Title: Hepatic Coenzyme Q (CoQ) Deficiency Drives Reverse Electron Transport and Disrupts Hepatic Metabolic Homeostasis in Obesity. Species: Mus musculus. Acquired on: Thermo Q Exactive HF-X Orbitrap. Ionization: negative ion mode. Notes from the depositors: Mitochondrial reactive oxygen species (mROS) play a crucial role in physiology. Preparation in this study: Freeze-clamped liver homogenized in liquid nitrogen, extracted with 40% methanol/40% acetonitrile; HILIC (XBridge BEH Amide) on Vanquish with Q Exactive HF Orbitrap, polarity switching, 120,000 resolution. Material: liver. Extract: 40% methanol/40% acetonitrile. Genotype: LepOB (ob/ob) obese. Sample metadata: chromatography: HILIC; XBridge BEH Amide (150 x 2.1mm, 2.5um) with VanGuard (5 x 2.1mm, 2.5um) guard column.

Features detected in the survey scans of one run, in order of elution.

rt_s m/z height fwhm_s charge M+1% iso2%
180 158.909 9.5e4 20 - - -
180 456.995 4.0e4 35 - - -
181 116.973 1.4e5 27 - - -
181 338.999 1.2e5 36 - - -
181 204.971 1.2e5 8 - - -
181 322.967 8.1e4 36 - - -
181 286.974 6.9e4 30 - - -
181 263.013 6.4e4 30 - - -
181 216.981 5.4e4 8 - - -
181 240.964 5.1e4 11 - - -
181 102.020 5.1e4 18 - - -
181 181.917 4.6e4 11 - - -
181 346.929 4.6e4 27 - - -
181 188.939 3.6e4 30 - - -
181 264.926 1.9e4 15 - - -
181 136.991 1.8e4 25 - - -
181 198.954 1.7e4 22 - - -
183 249.841 2.1e5 37 - - -
183 76.970 1.4e5 7 - - -
183 140.986 6.1e4 17 - - -
183 362.960 5.4e4 31 - - -
183 232.979 4.0e4 14 - - -
183 416.976 3.4e4 32 - - -
183 310.935 3.3e4 30 - - -
183 304.918 3.1e4 30 - - -
183 258.026 2.9e4 25 - - -
183 356.955 2.9e4 5 - - -
183 259.013 2.8e4 11 - - -
183 398.954 2.0e4 25 - - -
184 180.942 5.6e4 12 - - -
184 182.922 5.3e4 16 - - -
184 414.096 3.8e4 8 - - -
184 444.963 3.2e4 26 - - -
184 252.970 3.0e4 90 - - -
184 140.956 2.5e4 23 - - -
185 141.047 5.4e4 46 - - -
185 325.108 1.9e4 7 - - -
187 95.980 5.7e4 27 - - -
187 180.942 4.8e4 9 - - -
187 140.987 4.0e4 7 - - -
